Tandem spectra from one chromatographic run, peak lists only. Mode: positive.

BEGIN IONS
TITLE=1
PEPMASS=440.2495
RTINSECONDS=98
86.100 142
110.069 229
124.136 139
128.028 146
130.050 304
147.077 601
169.132 306
196.130 135
197.130 279
226.114 197
227.103 315
244.128 999
245.133 169
311.082 156
END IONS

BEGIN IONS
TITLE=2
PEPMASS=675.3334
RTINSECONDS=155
147.081 85
201.131 70
203.099 77
215.134 85
226.126 65
244.130 236
258.144 65
332.141 72
356.118 64
393.148 60
472.245 66
547.309 64
658.305 101
675.331 999
END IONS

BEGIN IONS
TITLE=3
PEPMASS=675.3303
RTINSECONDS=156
157.106 62
175.118 49
228.104 55
241.123 50
244.127 92
259.087 66
269.121 62
332.148 71
472.233 64
528.278 57
546.286 62
658.303 116
659.298 72
675.330 999
END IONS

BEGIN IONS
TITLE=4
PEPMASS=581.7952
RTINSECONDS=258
116.072 203
171.147 190
229.155 315
287.109 119
360.194 115
368.666 111
410.205 123
433.193 132
523.251 211
523.760 145
532.258 346
532.763 186
533.255 248
581.793 999
END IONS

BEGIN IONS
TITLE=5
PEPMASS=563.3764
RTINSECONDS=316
116.071 102
144.043 109
199.106 135
229.157 107
254.168 120
291.033 118
320.160 118
334.099 115
344.173 105
362.720 104
371.158 105
401.019 115
469.191 115
563.376 999
END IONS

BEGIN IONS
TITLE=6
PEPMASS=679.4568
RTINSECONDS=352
118.087 74
131.000 156
175.037 78
185.100 69
200.990 78
301.672 92
312.270 75
352.988 69
386.992 82
510.415 70
522.263 75
542.972 72
549.005 90
679.460 999
END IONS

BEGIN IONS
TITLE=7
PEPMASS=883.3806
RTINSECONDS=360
229.137 95
271.142 110
303.086 106
369.334 98
370.129 108
447.467 123
453.189 999
454.190 241
456.204 96
469.170 120
524.916 96
559.052 101
645.030 98
674.237 101
END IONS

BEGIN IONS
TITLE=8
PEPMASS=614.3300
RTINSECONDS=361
102.057 173
104.057 132
138.948 132
151.005 130
208.967 130
311.258 999
312.257 272
322.298 143
325.048 141
366.867 130
389.181 132
480.258 151
522.359 143
526.496 136
END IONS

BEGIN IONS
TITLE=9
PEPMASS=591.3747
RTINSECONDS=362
97.027 228
116.067 244
131.004 191
181.047 265
203.132 194
214.137 191
232.071 194
288.188 210
318.327 204
441.094 185
468.972 256
545.371 222
547.154 182
591.370 999
END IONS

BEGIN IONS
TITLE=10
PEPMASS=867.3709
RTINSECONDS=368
110.073 33
175.034 34
233.037 29
311.264 35
437.189 176
438.201 66
439.195 31
451.309 31
453.166 999
454.171 339
454.922 34
455.168 112
456.167 43
545.790 31
END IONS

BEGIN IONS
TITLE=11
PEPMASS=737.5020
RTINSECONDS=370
100.959 123
117.092 135
224.043 123
227.206 123
233.159 121
311.246 187
338.239 119
345.162 129
395.081 117
437.190 314
438.193 193
443.660 123
453.203 213
737.496 999
END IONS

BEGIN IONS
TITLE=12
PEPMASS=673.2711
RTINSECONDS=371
93.068 58
97.065 61
102.858 71
119.081 58
176.990 142
195.006 85
219.167 55
311.262 97
325.271 258
325.332 61
330.999 124
349.006 999
531.243 57
673.272 109
END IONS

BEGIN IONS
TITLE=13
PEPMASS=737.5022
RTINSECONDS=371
179.982 98
186.122 94
257.017 94
261.160 99
310.229 92
325.280 151
354.050 96
428.216 95
437.193 362
438.203 208
452.282 83
519.850 95
561.951 83
737.500 999
END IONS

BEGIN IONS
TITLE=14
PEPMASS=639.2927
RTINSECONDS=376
84.090 119
109.104 91
140.073 105
161.007 91
234.973 84
239.150 85
254.166 99
311.257 155
313.273 999
314.281 155
315.289 84
465.205 91
489.161 99
637.404 94
END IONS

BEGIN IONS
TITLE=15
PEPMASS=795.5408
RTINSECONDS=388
84.081 80
120.077 94
131.001 93
175.139 76
219.116 109
315.196 98
355.169 77
427.860 83
535.227 83
565.043 89
583.190 84
608.543 89
651.280 115
795.543 999
END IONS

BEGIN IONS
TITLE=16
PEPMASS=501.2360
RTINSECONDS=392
114.892 119
149.094 103
191.145 108
211.805 101
276.276 137
317.143 208
318.140 147
335.152 999
336.159 99
353.165 260
354.170 171
409.189 309
410.191 266
411.186 125
END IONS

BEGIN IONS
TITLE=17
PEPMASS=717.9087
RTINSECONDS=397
216.061 102
325.275 573
326.275 120
327.277 110
365.311 109
445.227 125
448.282 257
449.283 188
466.294 999
467.296 151
468.294 143
488.279 244
506.310 122
603.263 104
END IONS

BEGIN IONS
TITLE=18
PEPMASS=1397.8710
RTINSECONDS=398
168.072 152
216.065 200
331.959 166
412.982 205
448.287 200
448.317 152
466.292 999
467.297 220
468.296 175
530.354 158
931.585 915
932.578 310
932.674 149
933.573 186
END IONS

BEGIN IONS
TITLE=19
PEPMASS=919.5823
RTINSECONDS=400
224.086 131
251.243 189
311.284 131
313.273 390
325.272 328
326.275 203
436.280 365
448.281 187
452.291 211
454.293 999
455.296 226
466.293 549
467.293 205
611.027 133
END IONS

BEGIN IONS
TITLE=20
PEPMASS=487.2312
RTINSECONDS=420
133.085 178
156.014 123
166.094 117
178.109 130
195.124 117
246.039 132
305.270 145
305.931 123
307.156 130
334.034 123
345.093 128
363.247 114
447.236 150
487.231 999
END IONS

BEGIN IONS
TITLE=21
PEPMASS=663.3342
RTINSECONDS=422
99.079 168
102.057 170
127.144 156
133.080 146
176.061 144
219.965 151
252.122 146
296.255 160
337.228 160
439.200 146
453.238 151
487.232 189
661.447 398
663.336 999
END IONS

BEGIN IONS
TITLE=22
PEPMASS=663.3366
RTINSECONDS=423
133.964 115
139.020 117
299.326 110
313.100 101
348.955 99
365.159 99
424.847 102
521.238 110
523.464 110
543.382 125
544.409 104
552.346 104
661.445 443
663.334 999
END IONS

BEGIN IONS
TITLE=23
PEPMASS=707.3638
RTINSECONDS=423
154.073 121
166.986 113
177.123 141
239.236 133
287.139 121
342.115 131
383.228 129
481.213 115
487.241 121
494.893 137
563.503 403
591.283 117
606.437 141
707.361 999
END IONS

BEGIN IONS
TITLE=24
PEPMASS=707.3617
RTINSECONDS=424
85.100 156
133.089 112
149.007 105
177.012 114
187.069 99
256.109 119
376.293 105
393.243 193
502.501 121
563.503 230
564.505 244
615.077 108
617.258 123
707.365 999
END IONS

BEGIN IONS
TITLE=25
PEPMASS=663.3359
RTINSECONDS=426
85.098 32
89.060 40
115.035 43
120.083 32
129.097 31
166.170 31
189.010 33
211.099 36
307.072 35
523.467 51
562.392 60
573.223 45
661.461 49
663.337 999
END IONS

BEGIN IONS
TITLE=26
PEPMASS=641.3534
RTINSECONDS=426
255.235 129
282.082 136
314.177 196
325.235 145
389.201 143
392.983 138
424.924 118
431.172 125
440.126 122
497.345 138
539.434 157
561.393 999
562.393 404
584.217 138
END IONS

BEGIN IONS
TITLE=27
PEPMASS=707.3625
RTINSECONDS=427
95.087 49
97.116 64
159.098 45
239.233 46
276.273 51
373.230 57
374.737 53
563.496 67
564.499 169
564.594 51
565.514 63
607.423 46
615.019 46
707.361 999
END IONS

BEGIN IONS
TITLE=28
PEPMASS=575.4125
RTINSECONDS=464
89.060 161
125.097 145
163.021 126
188.972 136
204.111 159
228.975 150
235.171 140
348.228 150
356.959 173
366.304 145
400.272 126
403.763 126
428.016 159
575.412 999
END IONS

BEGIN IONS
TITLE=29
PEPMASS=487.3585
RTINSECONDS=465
110.033 100
118.068 138
119.007 141
125.126 177
131.001 104
141.947 138
161.017 83
212.911 143
248.158 145
262.196 107
274.883 111
342.174 126
428.213 104
487.358 999
END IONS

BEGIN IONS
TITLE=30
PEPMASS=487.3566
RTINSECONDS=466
108.065 119
129.066 121
167.022 165
176.066 117
195.120 173
219.081 125
256.261 161
282.275 104
287.115 100
302.014 109
317.197 127
334.961 115
344.195 117
487.359 999
END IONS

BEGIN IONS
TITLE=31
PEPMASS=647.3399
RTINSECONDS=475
190.083 187
242.284 125
294.178 154
305.239 123
341.068 123
348.962 125
367.156 144
372.899 133
392.313 125
425.217 296
454.267 140
489.076 142
580.230 147
647.343 999
END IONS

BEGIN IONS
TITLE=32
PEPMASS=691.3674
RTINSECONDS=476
97.096 119
133.087 100
307.100 103
340.169 117
349.925 96
383.317 91
392.315 94
393.223 103
425.218 210
425.310 94
551.500 233
591.432 110
609.028 93
691.365 999
END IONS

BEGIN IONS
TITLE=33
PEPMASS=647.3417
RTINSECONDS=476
135.004 155
157.138 117
175.058 128
183.196 133
221.134 122
231.094 148
277.155 146
311.287 137
322.280 135
325.324 130
359.807 126
503.330 137
558.789 128
647.341 999
END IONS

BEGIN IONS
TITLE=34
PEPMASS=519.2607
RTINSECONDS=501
196.980 24
215.162 24
307.109 24
309.110 30
312.720 24
320.263 24
345.115 24
351.094 27
365.178 26
396.094 26
409.198 35
433.230 24
461.289 24
519.262 999
END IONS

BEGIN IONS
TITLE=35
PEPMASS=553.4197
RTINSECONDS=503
80.047 20
164.063 22
283.265 20
299.195 999
300.199 224
301.203 27
301.375 25
309.117 25
471.376 23
497.276 103
END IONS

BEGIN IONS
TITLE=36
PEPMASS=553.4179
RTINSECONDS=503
135.120 66
141.161 60
199.165 56
209.076 63
246.089 58
299.196 999
300.203 134
311.066 55
340.318 56
423.135 61
497.282 325
498.283 76
517.183 57
551.174 56
END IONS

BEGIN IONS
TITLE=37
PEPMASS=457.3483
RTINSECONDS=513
110.119 97
126.166 124
146.065 89
158.014 80
159.090 80
188.069 225
202.110 92
230.982 104
233.235 104
288.191 87
315.192 96
451.787 109
455.403 82
457.348 999
END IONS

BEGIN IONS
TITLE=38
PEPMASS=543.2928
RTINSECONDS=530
90.973 124
142.941 171
184.887 126
277.265 122
311.292 157
325.264 114
359.280 126
419.346 124
423.335 145
429.094 120
432.230 124
443.327 114
512.191 116
543.292 999
END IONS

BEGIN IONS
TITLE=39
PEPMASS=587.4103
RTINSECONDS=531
169.058 206
217.118 182
235.134 242
244.131 419
262.150 206
280.154 260
421.263 488
434.195 182
448.281 281
449.303 182
467.401 191
530.361 209
585.482 194
587.410 999
END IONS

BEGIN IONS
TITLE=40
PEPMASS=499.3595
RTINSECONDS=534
56.975 105
134.018 77
140.063 93
146.952 94
156.969 81
191.121 90
260.156 104
294.155 90
335.224 264
361.004 80
387.224 114
390.179 85
479.257 90
499.362 999
END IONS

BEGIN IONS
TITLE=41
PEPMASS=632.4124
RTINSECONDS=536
109.097 170
184.966 218
277.066 181
301.210 999
302.217 290
323.282 220
460.266 315
460.321 198
463.235 184
520.281 293
572.386 215
587.306 181
630.486 240
632.411 686
END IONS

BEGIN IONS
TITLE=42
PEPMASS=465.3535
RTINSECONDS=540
135.080 98
140.954 103
222.221 107
225.170 100
233.166 93
278.873 112
307.204 95
323.112 110
335.005 134
353.224 138
380.683 105
435.310 105
447.884 143
465.353 999
END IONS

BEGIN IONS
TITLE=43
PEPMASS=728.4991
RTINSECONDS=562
117.092 170
164.007 178
186.126 230
242.281 109
487.315 135
489.248 120
589.515 378
590.527 112
665.342 117
685.435 999
686.442 616
687.438 321
726.501 496
728.495 216
END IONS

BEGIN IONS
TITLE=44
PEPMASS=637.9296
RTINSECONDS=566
87.044 999
175.133 512
190.901 747
200.120 613
203.127 680
242.850 512
255.162 831
258.159 613
281.028 588
324.382 546
333.279 504
363.270 537
466.925 604
635.369 739
END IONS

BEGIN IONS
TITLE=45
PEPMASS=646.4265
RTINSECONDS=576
103.035 117
225.107 112
234.158 170
262.139 177
280.151 118
389.126 104
446.712 118
454.135 115
474.280 170
534.294 221
534.404 125
586.413 142
587.412 123
646.427 999
END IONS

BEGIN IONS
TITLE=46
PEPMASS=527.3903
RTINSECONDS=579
125.094 71
157.103 68
160.989 76
184.891 78
236.162 81
246.835 79
284.950 75
391.144 85
401.222 76
419.196 68
433.358 96
444.474 89
525.282 68
527.388 999
END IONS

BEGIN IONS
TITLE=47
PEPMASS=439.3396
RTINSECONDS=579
84.079 77
95.091 70
215.180 72
229.164 74
281.208 72
308.024 84
309.015 72
345.189 70
354.207 101
436.692 70
436.800 91
437.195 126
437.232 99
439.338 999
END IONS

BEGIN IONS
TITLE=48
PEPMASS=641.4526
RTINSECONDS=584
216.138 158
225.152 158
280.155 227
283.265 207
293.168 216
304.784 168
317.180 285
417.308 360
477.322 999
478.318 225
585.395 204
627.615 158
639.421 209
641.448 595
END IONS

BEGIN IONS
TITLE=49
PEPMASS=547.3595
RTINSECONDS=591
110.059 133
157.083 999
189.027 130
197.117 142
215.122 149
222.165 151
248.133 183
264.157 123
293.170 140
301.147 181
412.216 135
413.263 652
414.269 176
433.371 135
END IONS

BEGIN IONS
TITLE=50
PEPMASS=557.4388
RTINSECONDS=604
125.110 58
162.047 50
162.929 69
191.079 54
303.179 69
325.213 49
332.173 49
412.825 64
455.853 64
457.293 61
515.307 88
554.465 50
555.340 50
557.438 999
END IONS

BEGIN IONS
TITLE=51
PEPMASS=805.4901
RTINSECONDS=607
149.062 123
415.177 999
416.185 220
417.191 116
471.238 690
472.241 210
527.305 810
528.301 370
563.222 142
581.235 181
582.252 123
583.353 126
619.295 200
731.418 129
END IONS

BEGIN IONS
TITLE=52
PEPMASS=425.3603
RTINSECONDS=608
77.037 35
142.077 35
156.827 53
161.103 44
242.848 38
265.147 41
271.840 41
277.196 38
284.089 35
299.254 43
327.271 39
406.100 39
423.378 48
425.360 999
END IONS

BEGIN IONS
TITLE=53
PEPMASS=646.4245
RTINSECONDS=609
157.120 229
175.126 268
206.138 294
215.163 329
233.193 225
235.164 303
266.150 234
316.751 285
429.288 277
508.015 303
613.565 229
638.754 251
644.495 316
646.428 999
END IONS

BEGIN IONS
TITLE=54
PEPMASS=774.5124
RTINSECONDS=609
110.070 145
117.091 172
162.078 170
291.155 161
323.252 138
325.281 138
339.111 147
395.307 147
445.280 179
520.371 147
709.557 135
714.489 315
772.509 211
774.512 999
END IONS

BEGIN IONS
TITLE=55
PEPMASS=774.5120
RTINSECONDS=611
131.052 115
186.119 167
219.750 167
219.933 141
408.238 159
519.248 129
652.555 123
691.515 119
712.484 133
714.491 175
715.497 248
772.026 216
772.495 290
774.512 999
END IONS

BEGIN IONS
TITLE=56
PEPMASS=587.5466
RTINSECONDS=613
108.981 118
115.082 137
138.068 137
176.067 131
177.088 262
194.120 178
211.060 180
226.946 123
309.202 149
335.222 268
337.235 264
531.368 241
545.356 127
587.549 999
END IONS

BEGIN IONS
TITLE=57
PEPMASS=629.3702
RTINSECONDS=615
89.107 168
106.919 141
158.960 198
161.016 144
162.052 174
175.037 171
190.903 141
239.058 155
320.124 185
427.370 171
433.241 168
516.388 168
627.442 157
629.370 999
END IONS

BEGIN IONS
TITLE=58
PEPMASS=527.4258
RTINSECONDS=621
139.069 89
164.058 63
184.880 57
190.901 217
258.782 71
341.810 61
357.135 63
413.192 72
425.203 59
521.365 65
523.268 64
524.333 65
524.829 61
527.426 999
END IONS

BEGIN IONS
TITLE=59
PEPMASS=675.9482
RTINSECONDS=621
132.100 152
133.085 155
157.124 152
175.037 184
195.149 166
206.134 204
226.951 161
291.219 158
293.170 215
352.944 178
371.327 158
631.385 166
653.966 189
675.953 999
END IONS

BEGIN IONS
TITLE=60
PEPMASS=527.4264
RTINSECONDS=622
76.066 83
180.975 91
184.893 80
191.025 97
227.194 100
247.961 96
257.100 77
275.992 80
284.257 77
300.999 83
392.239 84
395.284 87
487.380 93
527.427 999
END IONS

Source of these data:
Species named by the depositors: Homo sapiens
Acquired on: maXis
Study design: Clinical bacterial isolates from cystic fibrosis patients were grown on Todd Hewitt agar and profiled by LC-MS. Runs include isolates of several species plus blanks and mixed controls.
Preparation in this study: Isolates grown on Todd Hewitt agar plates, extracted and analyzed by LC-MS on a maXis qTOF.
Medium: Todd Hewitt agar
Material: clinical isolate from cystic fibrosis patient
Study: CF Strains Todd Hewitt Agar
